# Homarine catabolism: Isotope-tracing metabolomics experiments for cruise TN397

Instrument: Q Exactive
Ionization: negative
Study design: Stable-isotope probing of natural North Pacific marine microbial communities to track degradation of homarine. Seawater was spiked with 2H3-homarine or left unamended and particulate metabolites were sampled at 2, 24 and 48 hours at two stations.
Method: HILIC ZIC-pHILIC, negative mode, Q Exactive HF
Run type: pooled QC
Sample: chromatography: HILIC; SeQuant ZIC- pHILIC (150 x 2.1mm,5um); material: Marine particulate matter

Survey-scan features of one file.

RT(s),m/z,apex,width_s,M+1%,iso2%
1350,61.009,1.4e5,7,-,-
1350,61.998,1.2e5,46,-,-
1350,142.040,1.1e5,22,-,-
1352,61.003,8.2e4,7,-,-
1353,138.030,1.9e5,30,-,-
1353,114.019,1.8e5,26,-,-
1353,61.009,1.4e5,16,-,-
1353,214.081,7.9e4,9,-,-
1353,180.077,7.5e4,16,-,-
1353,156.041,6.8e4,30,-,-
1353,68.024,6.5e4,87,-,-
1353,84.044,6.1e4,32,-,-
1353,123.067,5.1e4,26,-,-
1353,191.975,4.5e4,10,-,-
1354,90.009,5.9e5,23,-,-
1354,111.019,3.3e5,32,-,-
1354,188.057,9.9e4,31,-,-
1354,115.006,6.8e4,38,-,-
1354,148.062,6.2e4,38,-,-
1354,188.094,5.6e4,12,-,-
1354,220.084,5.5e4,14,-,-
1354,178.073,4.8e4,18,-,-
1354,146.046,4.7e4,25,-,-
1355,117.020,1.1e5,14,-,-
1355,183.067,8.1e4,20,-,-
1355,96.032,4.7e4,7,-,-
1356,61.017,3.5e5,10,-,-
1356,201.078,1.3e5,20,-,-
1356,156.056,1.1e5,33,-,-
1356,118.004,6.4e4,30,-,-
1357,111.055,4.1e5,44,-,-
1358,98.024,5.1e5,31,-,-
1358,120.019,1.7e5,32,-,-
1358,243.100,4.3e4,60,-,-
1358,121.003,4.3e4,19,-,-
1359,88.987,4.4e4,15,-,-
1360,229.084,4.3e4,18,-,-
1361,168.077,6.6e4,35,-,-
1361,182.047,5.9e4,7,-,-
1361,99.008,4.6e4,64,-,-
1361,189.042,4.5e4,7,-,-
1361,227.058,4.5e4,22,-,-
1362,164.057,4.4e4,18,-,-
1363,146.035,1.8e5,16,-,-
1363,107.037,9.2e4,20,-,-
1363,170.047,5.3e4,11,-,-
1363,163.051,5.1e4,10,-,-
1364,108.056,1.5e5,20,-,-
1364,218.068,5.2e4,15,-,-
1365,104.024,1.6e5,44,-,-
1366,84.019,2.4e5,127,-,-
1366,61.009,1.2e5,5,-,-
1366,126.030,1.1e5,64,-,-
1366,112.051,7.9e4,21,-,-
1366,80.024,7.2e4,27,-,-
1366,61.027,7.0e4,12,-,-
1366,69.016,6.4e4,69,-,-
1366,180.041,4.3e4,24,-,-
1366,101.035,1.2e5,196,-,-
1366,61.037,6.1e4,20,-,-
1366,214.934,4.5e4,45,-,-
1368,175.062,3.7e5,204,-,-
1368,134.072,1.3e5,13,-,-
1368,61.036,9.2e4,34,-,-
1368,122.024,7.0e4,8,-,-
1368,158.072,6.4e4,43,-,-
1368,207.089,6.1e4,55,-,-
1368,153.066,4.9e4,28,-,-
1368,110.037,4.4e4,15,-,-
1368,139.014,4.3e4,37,-,-
1368,151.070,4.2e4,15,-,-
1369,133.040,2.6e5,45,-,-
1369,160.051,2.2e5,158,-,-
1369,178.062,1.7e5,46,-,-
1369,132.019,1.3e5,47,-,-
1369,149.054,8.5e4,11,-,-
1369,165.041,8.4e4,10,-,-
1369,184.062,8.3e4,9,-,-
1369,167.057,7.3e4,40,-,-
1369,192.972,6.6e4,42,-,-
1369,135.038,6.3e4,48,-,-
1369,232.084,6.1e4,59,-,-
1369,109.003,5.8e4,42,-,-
1369,209.068,4.5e4,15,-,-
1371,98.024,5.3e5,13,-,-
1371,85.003,1.1e5,9,-,-
1377,181.073,4.8e4,33,-,-
1377,124.039,4.7e4,13,-,-
1378,61.002,2.9e5,3,-,-
1380,214.081,6.9e4,19,-,-
1381,191.975,6.2e4,55,-,-
1381,109.941,4.5e4,6,-,-
1382,98.024,5.7e5,42,-,-
1382,76.987,5.1e5,4,-,-
1382,61.009,1.1e5,18,-,-
1382,216.089,9.7e4,4,-,-
1382,162.030,7.7e4,4,-,-
1382,161.083,5.3e4,6,-,-
1382,112.051,4.8e4,15,-,-
1382,109.003,4.7e4,10,-,-
1386,92.050,1.6e5,409,-,-
1387,61.037,4.7e4,18,-,-
1388,180.077,4.3e4,6,-,-
1389,214.081,7.6e4,24,-,-
1390,61.017,2.3e5,8,-,-
1391,207.953,5.6e4,48,-,-
1392,61.004,9.6e4,16,-,-
1393,76.987,4.9e5,4,-,-
1393,61.027,6.0e4,23,-,-
1395,190.974,1.2e5,60,-,-
1397,107.036,5.2e5,4,-,-
1397,190.918,4.4e4,72,-,-
1399,61.017,4.1e5,9,-,-
1399,272.925,5.8e4,83,-,-
1405,82.029,4.6e5,27,-,-
1405,61.011,4.6e4,15,-,-
1405,161.083,4.3e4,6,-,-
1406,61.996,4.5e5,17,-,-
1406,61.004,9.4e4,16,-,-
1407,132.983,4.4e5,179,-,-
1408,61.001,2.0e5,13,-,-
1408,159.030,4.9e4,28,-,-
1410,87.019,1.5e5,28,-,-
1410,61.009,1.2e5,11,-,-
1410,61.004,8.7e4,11,-,-
1412,174.941,4.2e4,45,-,-
1412,61.027,7.9e4,20,-,-
1415,136.014,4.3e4,23,-,-
1417,208.950,6.4e4,45,-,-
1419,61.018,3.3e5,6,-,-
1419,237.124,4.2e4,14,-,-
1421,82.029,5.5e5,9,-,-
1421,95.024,5.0e5,6,6,-
1421,93.028,4.5e4,9,-,-
1422,107.024,5.5e5,15,-,-
1422,61.009,1.2e5,13,-,-
1422,135.038,5.3e4,21,-,-
1422,188.057,4.6e4,10,-,-
1422,115.029,4.5e4,6,-,-
1422,190.062,4.3e4,10,-,-
1425,61.027,6.8e4,11,-,-
1425,68.024,5.1e4,16,-,-
1426,61.004,1.0e5,8,-,-
1429,61.009,9.3e4,9,-,-
1429,61.043,4.3e4,35,-,-
1432,99.019,5.3e5,31,-,-
1432,198.078,4.2e4,8,-,-
1432,140.034,5.3e4,13,-,-
1432,83.993,4.8e4,21,-,-
1433,192.972,5.4e4,26,-,-
1434,61.017,4.6e5,8,-,-
1434,87.027,4.8e4,12,-,-
1435,132.056,5.2e5,13,-,-
1435,113.035,4.0e5,18,-,-
1435,76.990,3.1e5,100,-,-
1435,110.024,1.7e5,35,-,-
1435,133.040,1.3e5,32,-,-
1435,154.025,5.7e4,9,-,-
1436,96.008,3.6e5,23,-,-
1436,143.071,5.5e4,58,-,-
1436,135.067,5.3e4,9,-,-
1436,172.007,4.2e4,71,-,-
1437,99.019,5.4e5,7,-,-
1437,61.009,1.1e5,9,-,-
1438,108.019,4.6e5,20,-,-
1438,135.038,4.9e4,26,-,-
1438,61.043,4.8e4,12,-,-
1440,94.992,3.4e5,68,-,-
1440,101.060,2.0e5,247,-,-
1440,61.998,9.6e4,31,-,-
1440,61.036,7.6e4,21,-,-
1441,100.003,2.1e5,35,-,-
1441,216.089,5.0e4,16,-,-
1442,61.009,1.2e5,19,-,-
1443,128.009,4.2e4,36,-,-
1444,127.039,4.6e4,20,-,-
1446,134.035,5.8e5,51,-,-
1446,97.040,5.7e5,32,-,-
1446,113.035,4.8e5,12,-,-
1446,93.008,3.7e5,23,-,-
1446,151.051,1.3e5,29,-,-
1446,117.020,6.0e4,14,-,-
1446,153.066,5.6e4,74,-,-
1447,61.017,4.5e5,6,-,-
1447,120.971,4.8e4,109,-,-
1447,124.039,4.8e4,37,-,-
1448,73.028,2.2e5,386,-,-
1448,61.004,8.7e4,25,-,-
1448,191.975,5.7e4,45,-,-
1448,164.082,4.3e4,31,-,-
1448,111.019,5.5e5,26,-,-
1448,176.057,5.4e4,13,-,-
1448,207.953,5.2e4,11,-,-
1448,106.016,4.3e4,8,-,-
1449,61.027,7.7e4,14,-,-
1450,93.020,5.2e4,40,-,-
1450,142.061,5.0e4,19,-,-
1450,115.029,4.6e4,32,-,-
1451,61.027,7.3e4,16,-,-
1451,140.035,5.8e4,22,-,-
1451,154.025,4.9e4,16,-,-
1451,147.056,4.5e4,6,-,-
1451,221.068,4.3e4,7,-,-
1451,218.068,4.3e4,11,-,-
1452,214.082,6.2e4,12,-,-
1452,121.003,5.4e4,11,-,-
1452,209.068,4.7e4,10,-,-
1453,143.071,5.8e4,42,-,-
1453,119.035,5.1e4,39,-,-
1453,124.003,4.6e4,12,-,-
1453,115.003,4.4e4,12,-,-
1454,111.019,5.6e5,5,6,-
1454,113.035,5.2e5,10,-,-
1455,61.001,3.1e5,10,-,-
1455,61.036,7.8e4,21,-,-
1456,89.023,2.0e5,104,-,-
1458,61.017,3.8e5,8,-,-
1459,61.998,8.9e4,6,-,-
1460,139.014,9.3e4,19,-,-
1461,81.045,4.5e5,14,-,-
1461,87.008,4.1e5,80,-,-
1461,138.030,3.0e5,71,-,-
1461,94.004,2.1e5,66,-,-
1461,192.078,6.0e4,28,-,-
1461,100.998,5.3e4,54,-,-
1462,132.056,5.3e5,27,-,-
1462,110.035,5.0e5,81,-,-
1462,105.045,4.2e5,16,-,-
1462,152.046,3.9e5,70,-,-
1462,111.055,3.6e5,61,-,-
1462,97.003,1.6e5,54,-,-
1462,102.019,1.5e5,29,-,-
1462,181.073,5.5e4,32,-,-
1462,117.045,5.4e4,38,-,-
1462,217.073,5.2e4,32,-,-
1462,114.030,5.0e4,27,-,-
1462,68.024,4.8e4,39,-,-
1462,190.918,4.7e4,43,-,-
1462,189.041,4.6e4,50,-,-
1463,84.019,2.7e5,71,-,-
1463,127.014,1.2e5,23,-,-
1463,164.082,4.9e4,18,-,-
1463,121.003,4.4e4,13,-,-
1464,93.008,4.1e5,51,-,-
1464,90.019,6.1e4,35,-,-
1464,176.057,5.0e4,36,-,-
1464,221.068,5.0e4,22,-,-
1464,127.050,3.0e5,69,-,-
1464,123.008,4.3e4,13,-,-
1465,195.052,4.5e4,17,-,-
1467,61.004,9.3e4,27,-,-
1467,165.078,5.3e4,63,-,-
1468,272.925,4.9e4,22,-,-
1468,232.084,4.9e4,21,-,-
1468,209.068,4.3e4,10,-,-
1469,112.039,2.0e5,68,-,-
1469,163.051,5.5e4,44,-,-
1469,144.975,4.8e4,20,-,-
1469,117.020,4.5e4,5,-,-
1470,96.008,5.8e5,6,-,-
1470,66.009,5.8e5,69,-,-
1470,121.040,5.3e5,31,-,-
1470,137.035,4.8e5,68,-,-
1470,116.024,1.8e5,56,-,-
1470,166.025,4.8e4,41,-,-
1470,157.025,4.5e4,38,-,-
1470,207.052,4.5e4,18,-,-
1470,174.941,4.5e4,36,-,-
1470,139.062,4.4e4,11,-,-
1471,94.029,3.3e5,62,-,-
1471,80.013,5.1e4,32,-,-
1471,119.035,4.4e4,29,-,-
1473,114.019,4.2e5,59,-,-
1473,135.019,1.6e5,69,-,-
1473,112.022,4.8e4,15,-,-
1473,228.070,4.5e4,8,-,-
1474,137.046,1.4e5,46,-,-
1474,208.950,5.5e4,26,-,-
1474,165.030,4.8e4,38,-,-
1474,87.027,4.5e4,39,-,-
1475,61.009,1.2e5,22,-,-
1475,79.029,9.2e4,70,-,-
1475,61.027,7.9e4,27,-,-
1475,138.038,4.3e4,7,-,-
1476,88.003,2.9e5,92,-,-
1476,61.043,5.2e4,35,-,-
1476,115.029,4.8e4,4,-,-
1477,105.045,4.6e5,24,-,-
1478,96.008,5.3e5,15,6,-
1478,119.024,3.8e5,72,-,-
1478,61.036,8.7e4,24,-,-
1478,106.016,5.1e4,20,-,-
1479,111.008,4.4e4,6,-,-
1480,151.025,5.4e4,21,-,-
1480,84.021,4.6e4,43,-,-
1481,61.018,3.3e5,7,-,-
1481,169.061,5.7e4,44,-,-
1481,66.017,4.4e4,33,-,-
1482,218.068,5.3e4,29,-,-
1482,142.040,4.7e4,35,-,-
1485,61.004,7.9e4,17,-,-
1485,173.083,5.6e4,50,-,-
1487,76.003,3.3e5,70,-,-
1487,110.024,2.3e5,51,-,-
1487,221.068,5.2e4,12,-,-
1488,113.035,5.9e5,10,-,-
1488,125.071,5.5e4,21,-,-
1488,192.972,4.8e4,10,-,-
1488,120.971,4.5e4,10,-,-
1489,81.045,4.8e5,31,-,-
1489,61.036,7.5e4,5,-,-
1489,122.043,4.9e4,30,-,-
1489,171.041,4.2e4,24,-,-
1490,87.008,3.7e5,9,-,-
1490,123.019,3.4e5,72,-,-
1490,116.024,1.2e5,13,-,-
1493,61.017,2.6e5,7,-,-
1494,168.077,6.3e4,42,-,-
1494,126.038,6.0e4,55,-,-
1495,96.969,5.8e5,26,-,-
1495,147.056,4.7e4,15,-,-
1496,61.036,8.9e4,7,-,-
